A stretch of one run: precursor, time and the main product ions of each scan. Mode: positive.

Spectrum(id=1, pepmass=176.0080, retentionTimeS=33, msms={147.004: 20, 146.008: 98, 137.999: 9, 137.001: 74, 125.010: 11, 117.003: 11, 116.006: 100, 107.998: 6, 107.000: 83, 97.995: 39})

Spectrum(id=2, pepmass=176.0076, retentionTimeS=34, msms={147.005: 9, 146.007: 57, 137.000: 38, 125.010: 13, 117.003: 9, 116.006: 100, 107.998: 14, 107.000: 87, 101.005: 11, 97.996: 47})

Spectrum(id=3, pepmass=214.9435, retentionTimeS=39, msms={177.003: 11, 176.009: 25, 147.005: 16, 146.008: 100, 137.999: 12, 137.001: 84, 125.011: 11, 116.005: 48, 107.001: 39, 97.995: 16})

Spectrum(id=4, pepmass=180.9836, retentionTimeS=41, msms={144.991: 12, 143.981: 15, 142.973: 11, 141.005: 9, 140.009: 44, 132.995: 13, 110.006: 20, 103.000: 11, 102.002: 20, 101.003: 100})

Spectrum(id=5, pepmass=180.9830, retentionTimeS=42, msms={162.962: 10, 159.004: 14, 143.982: 12, 141.009: 23, 140.012: 52, 132.998: 11, 124.969: 9, 110.007: 34, 103.002: 15, 101.004: 100})

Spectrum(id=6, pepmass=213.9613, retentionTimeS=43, msms={177.004: 7, 176.007: 23, 147.005: 16, 146.006: 100, 137.998: 11, 137.001: 79, 118.003: 6, 116.005: 60, 107.001: 43, 97.996: 19})

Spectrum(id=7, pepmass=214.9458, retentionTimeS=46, msms={176.009: 40, 148.004: 14, 147.006: 18, 146.006: 100, 138.001: 18, 137.001: 88, 117.006: 10, 116.006: 40, 107.000: 36, 97.995: 16})

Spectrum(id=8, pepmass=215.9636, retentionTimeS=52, msms={176.008: 29, 147.007: 29, 146.006: 100, 140.011: 8, 137.996: 11, 137.000: 84, 117.002: 10, 116.005: 47, 106.999: 34, 97.995: 20})

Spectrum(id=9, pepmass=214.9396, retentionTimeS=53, msms={177.004: 13, 176.006: 25, 147.003: 14, 146.007: 100, 137.998: 10, 137.001: 69, 125.012: 7, 116.006: 41, 107.000: 29, 97.995: 16})

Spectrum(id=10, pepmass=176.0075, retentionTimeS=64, msms={147.007: 25, 146.008: 83, 137.999: 16, 137.001: 59, 125.010: 30, 117.003: 10, 116.006: 100, 107.000: 72, 98.991: 10, 97.995: 53})

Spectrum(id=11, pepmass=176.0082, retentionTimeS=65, msms={146.007: 78, 137.999: 10, 137.000: 63, 125.012: 12, 117.004: 19, 116.006: 100, 107.996: 9, 107.001: 85, 98.993: 12, 97.995: 40})

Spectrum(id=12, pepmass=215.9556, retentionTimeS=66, msms={176.006: 23, 147.005: 18, 146.008: 100, 137.999: 13, 137.001: 71, 125.010: 13, 117.001: 9, 116.006: 56, 106.998: 18, 97.993: 19})

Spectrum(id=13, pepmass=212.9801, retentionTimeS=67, msms={176.007: 21, 147.008: 5, 146.007: 100, 144.019: 5, 137.001: 69, 125.011: 10, 116.005: 34, 107.993: 6, 106.999: 40, 97.996: 35})

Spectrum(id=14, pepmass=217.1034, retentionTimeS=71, msms={176.009: 36, 148.009: 19, 147.004: 44, 146.006: 100, 138.001: 34, 137.000: 55, 125.011: 21, 116.005: 39, 106.998: 58, 97.997: 33})

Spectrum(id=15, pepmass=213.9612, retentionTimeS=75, msms={176.009: 37, 147.004: 16, 146.006: 100, 137.999: 15, 137.001: 81, 117.010: 7, 116.006: 64, 107.996: 8, 107.000: 44, 97.995: 20})

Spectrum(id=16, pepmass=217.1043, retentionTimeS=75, msms={176.996: 15, 176.009: 28, 147.005: 28, 146.006: 98, 138.992: 18, 137.999: 27, 137.001: 100, 117.006: 25, 116.005: 65, 107.000: 43})

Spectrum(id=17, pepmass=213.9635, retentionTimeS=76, msms={177.006: 11, 176.009: 19, 147.004: 12, 146.007: 100, 138.000: 7, 137.001: 57, 117.000: 10, 116.006: 51, 107.000: 39, 97.995: 12})

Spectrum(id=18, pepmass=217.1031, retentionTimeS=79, msms={176.010: 35, 147.005: 39, 146.005: 100, 140.011: 16, 137.998: 12, 137.001: 64, 125.009: 12, 117.003: 14, 116.005: 67, 106.998: 17})

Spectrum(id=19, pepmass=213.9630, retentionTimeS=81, msms={177.005: 8, 176.008: 22, 147.003: 16, 146.007: 100, 137.998: 11, 137.000: 64, 116.005: 41, 107.996: 7, 107.001: 40, 97.994: 22})

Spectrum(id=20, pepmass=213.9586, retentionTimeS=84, msms={177.002: 6, 176.009: 25, 147.006: 11, 146.007: 100, 137.996: 15, 137.000: 53, 125.010: 6, 116.003: 45, 107.000: 35, 97.994: 12})

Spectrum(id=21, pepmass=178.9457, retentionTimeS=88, msms={159.003: 19, 147.005: 43, 140.009: 60, 137.998: 26, 117.003: 29, 116.006: 31, 110.008: 45, 108.995: 26, 107.996: 21, 101.003: 100})

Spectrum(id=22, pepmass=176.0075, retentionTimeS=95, msms={147.002: 22, 146.006: 89, 137.995: 24, 137.001: 95, 125.010: 26, 117.004: 23, 116.005: 100, 108.997: 11, 106.999: 88, 97.996: 45})

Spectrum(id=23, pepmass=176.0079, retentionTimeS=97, msms={147.003: 19, 146.007: 100, 137.997: 13, 137.001: 61, 125.011: 9, 117.006: 13, 116.007: 86, 106.999: 59, 97.994: 43, 90.986: 8})

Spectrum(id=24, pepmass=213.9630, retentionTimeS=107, msms={176.006: 22, 147.003: 19, 146.008: 100, 137.996: 11, 136.999: 61, 125.010: 9, 117.001: 9, 116.006: 75, 107.000: 38, 97.993: 13})

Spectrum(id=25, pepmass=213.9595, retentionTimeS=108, msms={176.008: 26, 147.005: 17, 146.005: 100, 138.000: 6, 137.001: 69, 125.011: 10, 117.006: 7, 116.004: 33, 107.000: 18, 97.995: 9})

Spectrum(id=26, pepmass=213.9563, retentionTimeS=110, msms={176.008: 41, 147.004: 13, 146.007: 100, 137.994: 10, 137.000: 67, 125.010: 18, 116.006: 55, 107.001: 48, 98.993: 14, 97.994: 20})

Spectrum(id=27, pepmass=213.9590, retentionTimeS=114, msms={176.010: 36, 147.004: 15, 146.009: 100, 138.002: 16, 137.001: 75, 125.012: 15, 117.005: 14, 116.004: 40, 107.000: 47, 97.995: 43})

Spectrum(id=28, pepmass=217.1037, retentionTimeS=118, msms={176.011: 27, 148.000: 15, 147.005: 24, 146.004: 100, 138.999: 14, 137.000: 66, 125.009: 16, 116.006: 28, 107.001: 39, 97.993: 15})

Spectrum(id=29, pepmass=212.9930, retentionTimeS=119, msms={176.007: 18, 155.016: 5, 147.008: 5, 146.008: 100, 137.998: 6, 137.002: 90, 117.000: 10, 116.006: 85, 106.998: 24, 97.997: 13})

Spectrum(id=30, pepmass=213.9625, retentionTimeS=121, msms={177.009: 14, 176.009: 15, 147.003: 12, 146.008: 100, 138.006: 12, 137.001: 67, 117.001: 9, 116.007: 35, 107.002: 25, 97.994: 22})

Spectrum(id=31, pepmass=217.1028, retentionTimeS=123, msms={217.106: 28, 176.008: 36, 147.004: 30, 146.008: 100, 137.996: 31, 136.999: 57, 117.004: 17, 116.005: 41, 107.002: 30, 97.995: 18})

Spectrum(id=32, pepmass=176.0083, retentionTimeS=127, msms={147.007: 20, 146.006: 68, 137.998: 13, 136.999: 69, 125.011: 22, 117.006: 14, 116.006: 100, 107.999: 9, 107.000: 57, 97.994: 36})

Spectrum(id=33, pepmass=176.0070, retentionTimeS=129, msms={147.008: 10, 146.007: 65, 137.996: 8, 137.001: 56, 125.010: 8, 117.001: 18, 116.006: 100, 107.996: 8, 106.999: 42, 97.995: 35})

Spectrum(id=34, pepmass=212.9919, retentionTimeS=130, msms={176.007: 23, 146.008: 100, 138.001: 11, 137.000: 62, 127.001: 6, 117.005: 7, 116.005: 31, 107.002: 25, 97.995: 23, 86.914: 8})

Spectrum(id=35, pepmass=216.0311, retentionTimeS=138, msms={177.005: 15, 176.008: 13, 147.006: 15, 146.007: 100, 138.001: 16, 137.001: 56, 125.013: 13, 116.004: 42, 107.001: 22, 97.994: 24})

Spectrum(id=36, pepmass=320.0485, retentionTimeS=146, msms={261.073: 20, 259.002: 20, 243.064: 14, 240.989: 100, 231.068: 21, 219.067: 20, 198.987: 20, 180.985: 73, 163.978: 21, 162.972: 95})

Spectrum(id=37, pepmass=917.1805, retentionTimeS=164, msms={640.112: 76, 597.093: 94, 596.133: 71, 595.119: 57, 595.081: 100, 531.127: 50, 481.099: 48, 459.098: 50, 458.102: 55, 243.071: 46})

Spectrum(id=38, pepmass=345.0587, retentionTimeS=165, msms={345.056: 100, 343.014: 7, 328.053: 8, 327.039: 7, 304.069: 7, 303.061: 9, 299.026: 11, 291.057: 8, 261.053: 7, 257.087: 7})

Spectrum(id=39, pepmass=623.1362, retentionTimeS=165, msms={346.059: 12, 345.059: 52, 302.072: 24, 301.068: 100, 283.056: 13, 258.080: 5, 257.074: 22, 243.059: 5, 235.102: 6, 217.081: 5})

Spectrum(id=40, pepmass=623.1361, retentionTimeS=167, msms={346.057: 9, 345.061: 43, 302.073: 18, 301.068: 100, 284.056: 7, 283.058: 12, 258.073: 5, 257.075: 18, 255.049: 4, 217.089: 4})

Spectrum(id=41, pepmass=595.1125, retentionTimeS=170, msms={457.041: 29, 439.020: 17, 351.058: 11, 317.039: 17, 302.071: 18, 301.070: 100, 283.060: 14, 273.051: 11, 257.080: 15, 255.036: 11})

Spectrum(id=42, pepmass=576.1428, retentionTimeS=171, msms={559.110: 9, 302.064: 6, 301.068: 100, 299.076: 6, 285.121: 5, 283.060: 12, 261.079: 9, 257.080: 23, 235.088: 4, 217.086: 5})

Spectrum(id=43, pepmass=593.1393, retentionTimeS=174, msms={335.050: 6, 303.075: 7, 302.072: 23, 301.070: 100, 293.100: 6, 283.056: 13, 273.046: 7, 258.087: 6, 257.083: 21, 255.067: 11})

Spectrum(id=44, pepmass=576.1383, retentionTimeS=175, msms={539.120: 4, 315.071: 3, 302.075: 9, 301.069: 100, 298.061: 4, 283.058: 13, 261.081: 4, 257.079: 17, 243.062: 5, 235.099: 4})

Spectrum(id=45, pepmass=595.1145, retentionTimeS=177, msms={315.086: 9, 303.063: 9, 302.070: 24, 301.066: 100, 291.056: 15, 283.060: 16, 275.092: 9, 271.066: 11, 257.076: 20, 217.087: 12})

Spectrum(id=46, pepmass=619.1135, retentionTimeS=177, msms={345.060: 33, 344.155: 11, 343.074: 12, 343.042: 17, 323.064: 11, 301.069: 100, 283.054: 22, 261.081: 14, 258.079: 13, 257.073: 25})

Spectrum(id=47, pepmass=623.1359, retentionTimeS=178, msms={437.094: 8, 346.054: 15, 345.059: 58, 343.036: 10, 303.074: 10, 302.073: 25, 301.066: 100, 283.056: 14, 257.071: 12, 217.090: 7})

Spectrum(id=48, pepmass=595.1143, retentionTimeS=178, msms={437.098: 17, 317.039: 29, 302.070: 38, 301.069: 100, 298.067: 28, 291.057: 26, 283.061: 18, 261.074: 16, 257.077: 30, 217.082: 16})

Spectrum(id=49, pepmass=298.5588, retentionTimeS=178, msms={291.056: 28, 291.042: 17, 285.071: 30, 283.057: 41, 276.068: 19, 273.039: 24, 272.087: 22, 257.076: 100, 255.020: 23, 217.081: 27})

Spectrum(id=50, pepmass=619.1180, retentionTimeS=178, msms={437.111: 7, 345.057: 25, 344.047: 10, 343.039: 19, 303.060: 10, 302.073: 18, 301.069: 100, 283.050: 14, 261.075: 6, 257.079: 23})

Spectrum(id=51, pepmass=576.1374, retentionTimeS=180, msms={437.109: 2, 302.071: 9, 301.069: 100, 298.056: 2, 283.057: 14, 279.080: 2, 261.070: 5, 257.076: 16, 235.099: 2, 217.084: 2})

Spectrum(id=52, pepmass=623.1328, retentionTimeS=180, msms={346.062: 7, 345.059: 47, 343.042: 12, 303.057: 4, 302.068: 26, 301.069: 100, 284.055: 5, 283.056: 18, 258.082: 3, 257.075: 10})

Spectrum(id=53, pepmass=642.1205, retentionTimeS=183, msms={345.059: 12, 324.082: 11, 323.076: 100, 321.057: 12, 305.065: 49, 303.052: 44, 263.055: 20, 261.074: 59, 243.066: 11, 219.067: 17})

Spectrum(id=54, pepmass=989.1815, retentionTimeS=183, msms={683.107: 3, 669.110: 6, 668.129: 11, 667.133: 27, 503.586: 5, 503.084: 4, 347.065: 5, 346.063: 16, 345.057: 100, 327.040: 4})

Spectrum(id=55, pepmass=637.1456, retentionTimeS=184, msms={347.043: 10, 346.063: 17, 345.062: 100, 343.042: 15, 329.028: 8, 327.047: 9, 293.101: 8, 271.062: 8, 257.080: 10, 229.087: 7})

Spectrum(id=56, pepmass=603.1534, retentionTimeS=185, msms={457.117: 7, 333.098: 5, 317.096: 5, 316.081: 5, 315.083: 57, 314.069: 21, 313.069: 100, 312.060: 7, 311.054: 24, 257.083: 9})

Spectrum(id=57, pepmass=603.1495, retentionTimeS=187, msms={456.120: 4, 316.083: 10, 315.081: 62, 314.071: 17, 313.068: 100, 311.048: 26, 293.102: 4, 275.093: 4, 273.067: 4, 257.087: 5})

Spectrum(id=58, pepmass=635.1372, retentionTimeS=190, msms={361.053: 19, 347.051: 6, 345.055: 35, 344.045: 27, 343.120: 7, 343.042: 100, 331.051: 7, 315.082: 37, 313.070: 11, 257.084: 9})

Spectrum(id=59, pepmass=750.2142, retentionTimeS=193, msms={604.673: 38, 604.167: 43, 459.122: 36, 458.122: 78, 457.112: 44, 456.104: 34, 311.074: 40, 293.100: 71, 275.087: 55, 257.082: 100})

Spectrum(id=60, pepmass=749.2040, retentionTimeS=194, msms={621.121: 21, 604.183: 22, 458.121: 25, 457.113: 41, 456.109: 29, 455.049: 31, 293.102: 85, 275.083: 25, 271.064: 21, 257.076: 100})

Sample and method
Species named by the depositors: Fungi
MS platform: maXis
Study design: A collection of fungal isolates from varied environments profiled by LC-MS on a maXis instrument for the GNPS platform.
Sample: method: maXis
Dataset: Fungi Collection
Tags: Fungi
MassIVE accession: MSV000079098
